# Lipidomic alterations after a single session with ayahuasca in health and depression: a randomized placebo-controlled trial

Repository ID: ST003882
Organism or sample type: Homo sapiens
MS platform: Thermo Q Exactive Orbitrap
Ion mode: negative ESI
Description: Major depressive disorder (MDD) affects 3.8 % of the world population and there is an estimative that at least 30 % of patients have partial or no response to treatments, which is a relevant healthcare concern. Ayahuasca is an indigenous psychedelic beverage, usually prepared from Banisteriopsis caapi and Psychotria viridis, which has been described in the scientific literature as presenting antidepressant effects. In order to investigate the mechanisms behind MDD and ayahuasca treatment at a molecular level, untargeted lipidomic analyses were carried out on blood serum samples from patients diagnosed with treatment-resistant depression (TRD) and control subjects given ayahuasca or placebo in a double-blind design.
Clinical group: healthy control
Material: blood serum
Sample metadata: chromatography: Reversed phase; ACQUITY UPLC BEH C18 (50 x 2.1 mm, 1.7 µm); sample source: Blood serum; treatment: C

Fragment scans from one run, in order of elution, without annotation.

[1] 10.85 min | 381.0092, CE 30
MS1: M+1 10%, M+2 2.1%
>50%: 217.0027 | 10-50%: 59.0137 174.9923 | <10%: 61.9883 218.0061 241.2166 254.9068 283.2641 284.2679 297.1524 299.0069 299.2592

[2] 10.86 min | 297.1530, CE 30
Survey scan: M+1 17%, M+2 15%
>50%: 217.0028 | 10-50%: 59.0138 174.9923 297.1529 | <10%: 154.9471 183.0116 215.0049 239.0598

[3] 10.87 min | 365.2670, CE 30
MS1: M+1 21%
>50%: 283.2642 | 10-50%: 59.0138 61.9883 201.0253 202.9874 217.0029 284.2677 365.2676 | <10%: 116.9725 118.9694 119.9466 124.9910 174.9923 202.0271 203.0233 207.0119 227.2016 269.2489 274.8817 292.8911 304.9650 306.8482

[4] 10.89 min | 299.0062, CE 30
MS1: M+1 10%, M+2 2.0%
>50%: 59.0138 217.0028 | 10-50%: 174.9923 297.1528 | <10%: 60.0171 183.0118 218.0062 239.0594 297.2432 297.2797

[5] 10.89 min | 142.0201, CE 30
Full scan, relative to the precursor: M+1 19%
>50%: 59.0138 | <10%: 60.0171

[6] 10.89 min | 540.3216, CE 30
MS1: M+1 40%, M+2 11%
>50%: 59.0138 61.9883 | 10-50%: 217.0026 478.3276 479.3255 | <10%: 60.0171 61.0180 91.9153 149.0090 150.0092 150.9883 218.0058 374.9916 388.2757 389.2548 477.3229 480.3257 481.3191

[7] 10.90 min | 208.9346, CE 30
>50%: 124.9913 207.0119 | 10-50%: 59.0138 61.9882 96.9600 127.0014 143.0500 167.0200 | <10%: 76.9700 79.9571 80.9648 125.0430 126.9870 128.0354 141.0167 149.0092 150.9888 154.9474 164.0592 168.0206 172.9583 207.1390

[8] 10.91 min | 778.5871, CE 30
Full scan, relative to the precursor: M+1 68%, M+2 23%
>50%: 61.9883 | 10-50%: 59.0138 389.2535 | <10%: 60.0171 387.2746 388.2777 390.2557 391.2532 716.5933 717.5913 718.5912 719.5850

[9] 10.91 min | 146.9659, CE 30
>50%: 61.9883 | <10%: 59.0138 83.0502

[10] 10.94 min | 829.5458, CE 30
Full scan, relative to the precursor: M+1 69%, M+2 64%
>50%: 112.9856 | 10-50%: 61.9883 68.9957 465.2527 | <10%: 59.0137 82.9541 92.9280 113.9890 116.9727 124.9914 141.0170 423.4240 466.2529 793.5695 794.5692

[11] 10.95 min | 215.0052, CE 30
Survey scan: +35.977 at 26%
>50%: 59.0138 174.9923 | 10-50%: 154.9472 | <10%: 73.0295 95.9359 98.0119 132.9821 154.0053 155.9472 172.9578 174.9691 196.9940 213.1496 213.1860 215.0072

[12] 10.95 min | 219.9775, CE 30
>50%: 59.0138 61.9883 | 10-50%: 60.0171 174.9924 175.9957 178.9852 218.0067 | <10%: 61.0180 73.0293 91.9188 172.9574 176.9978 219.9777

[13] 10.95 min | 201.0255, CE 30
>50%: 59.0138 | 10-50%: 201.0253 | <10%: 60.0171 87.0089 125.0969 157.0353 158.0373 159.0148 160.9770 174.9923 199.1704

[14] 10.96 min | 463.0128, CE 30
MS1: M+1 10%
>50%: 217.0028 | 10-50%: 59.0138 61.9883 | <10%: 57.0344 97.0660 113.0609 141.0165 174.9924 218.0061 297.1527 299.0060 325.3099 367.3595 381.3794 405.2848

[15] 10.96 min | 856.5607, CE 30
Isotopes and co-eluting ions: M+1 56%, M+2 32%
>50%: 61.9883 | 10-50%: 465.2527 466.2546 467.2526 | <10%: 141.0169 448.2449 449.2417 468.2534 794.5723 795.5706 796.5711

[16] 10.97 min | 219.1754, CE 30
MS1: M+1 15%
>50%: 59.0138 219.1752 | 10-50%: 61.9883 174.9922 217.0028 | <10%: 60.0171 61.0180 132.9814 175.9958 176.9863 176.9979 178.9852

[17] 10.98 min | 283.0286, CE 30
>50%: 59.0138 201.0253 | 10-50%: 202.0271 202.9872 281.2488 | <10%: 116.9722 118.9692 124.9914 157.0355 174.9924 199.1702 203.0234 217.0033

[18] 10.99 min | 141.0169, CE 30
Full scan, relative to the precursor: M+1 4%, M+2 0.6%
>50%: 59.0138 | <10%: 60.0171

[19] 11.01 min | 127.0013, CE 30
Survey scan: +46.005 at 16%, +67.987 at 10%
>50%: 96.9600 124.9913 | 10-50%: 59.0138 98.9559 | <10%: 68.9957 79.9573 83.0503 85.0295 97.9595 98.9642

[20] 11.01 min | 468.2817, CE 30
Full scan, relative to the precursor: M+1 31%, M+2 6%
>50%: 59.0138 61.9883 | <10%: 60.0171 61.0181 91.9196 141.0164 311.1697 388.2781 389.2609 405.2872 406.2884 407.2865 408.2865

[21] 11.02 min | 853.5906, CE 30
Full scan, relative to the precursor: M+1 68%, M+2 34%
>50%: 465.2528 | 10-50%: 466.2546 793.5695 794.5716 | <10%: 61.9883 447.2430 448.2466 467.2520 777.5399 795.5707

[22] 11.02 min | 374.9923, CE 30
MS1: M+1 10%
>50%: 217.0028 | 10-50%: 59.0138 174.9923 | <10%: 60.0171 61.9883 73.0296 87.0088 143.0714 218.0063 226.9861 232.9242 236.1050 254.9062 274.8810 292.8924 293.1777 314.8734 315.8735 374.9928

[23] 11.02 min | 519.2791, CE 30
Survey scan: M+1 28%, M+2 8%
>50%: 112.9856 | 10-50%: 61.9883 68.9957 | <10%: 57.0345 59.0138 97.0658 99.0453 113.0610 113.9889 154.9473 192.9588 217.0029 270.9262 271.9259 272.9229 381.3745 395.0192 400.9391 423.4228 437.4388 459.3287 460.3301

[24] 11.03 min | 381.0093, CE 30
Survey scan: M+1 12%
>50%: 217.0028 | 10-50%: 59.0137 174.9924 | <10%: 61.9883 218.0062 241.2169 283.2641 284.2670 297.1529 298.1561 299.0056 299.2585

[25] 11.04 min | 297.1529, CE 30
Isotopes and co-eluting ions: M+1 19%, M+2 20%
>50%: 217.0028 | 10-50%: 59.0138 174.9923 297.1528 | <10%: 154.9472 183.0116 215.0052

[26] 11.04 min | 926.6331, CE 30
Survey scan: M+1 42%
>50%: 537.2924 538.2942 | 10-50%: 521.2610 522.2629 539.2904 775.5576 776.5608 865.6100 866.6115 867.6113 | <10%: 116.9722 141.0169 208.9763 282.9951 447.2417 448.2439 523.2599 540.2893 777.5558 849.5845 850.5761 868.6077

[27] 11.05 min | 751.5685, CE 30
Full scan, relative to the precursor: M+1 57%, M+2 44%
>50%: 59.0138 61.9883 | <10%: 73.0296 87.0088 91.9181 92.9280 95.0499 112.9852 113.0605 124.9913 141.0170 460.5441 614.8175 645.1479

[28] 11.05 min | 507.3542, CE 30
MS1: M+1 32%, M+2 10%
>50%: 59.0138 | <10%: 60.0172 61.9883 405.2859 406.2888 447.3329 448.3364

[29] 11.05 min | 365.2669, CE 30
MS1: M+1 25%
>50%: 283.2641 | 10-50%: 59.0132 201.0255 202.9874 217.0026 227.2016 284.2675 365.2678 | <10%: 61.9876 116.9716 118.9694 119.9469 124.9914 174.9925 202.0272 203.0222 207.0118 269.2481 281.2488 292.8911 304.9654 306.8482

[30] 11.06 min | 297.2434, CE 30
>50%: 217.0028 | 10-50%: 59.0138 174.9923 297.2431 | <10%: 154.9471 183.0116 215.0052
